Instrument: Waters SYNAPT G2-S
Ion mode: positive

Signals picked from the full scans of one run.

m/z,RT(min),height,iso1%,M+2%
279.6855,10.34,4.3e3,40,-
124.0871,10.34,4.2e3,-,-
175.1187,10.34,3.2e3,-,-
484.2747,10.34,3.1e3,-,-
429.0862,10.34,2.7e3,-,-
538.2054,10.34,2.3e3,-,-
592.3183,10.34,2.1e3,-,-
817.3383,10.34,1.7e3,-,-
736.3093,10.34,1.6e3,-,-
244.0755,10.40,7.0e3,-,-
231.9882,10.40,6.8e3,-,-
246.0970,10.40,6.6e3,-,-
232.0815,10.40,6.6e3,-,-
246.1809,10.40,4.2e3,-,-
682.3873,10.40,3.1e3,-,-
265.1114,10.40,2.8e3,-,-
211.0711,10.40,2.8e3,-,-
835.2342,10.40,2.8e3,-,-
170.0814,10.40,2.8e3,-,-
122.0717,10.40,1.9e3,-,-
612.1804,10.40,1.7e3,-,-
416.2589,10.40,1.2e3,-,-
329.0740,10.46,6.2e3,-,-
331.1101,10.46,6.1e3,-,-
685.2014,10.46,4.9e3,-,-
330.0584,10.46,3.5e3,-,-
216.0864,10.54,7.2e3,-,-
511.2971,10.54,6.1e3,47,-
148.0608,10.54,5.4e3,-,-
213.1232,10.54,5.1e3,-,-
240.2320,10.54,3.7e3,-,-
158.0815,10.54,2.8e3,-,-
482.3064,10.54,2.6e3,-,-
687.2009,10.54,2.2e3,-,-
797.3794,10.54,2.0e3,-,-
116.0711,10.54,2.0e3,-,-
408.2308,10.54,1.9e3,-,-
239.1137,10.54,1.7e3,-,-
849.3969,10.54,1.5e3,-,-
832.2378,10.60,7.7e3,80,60
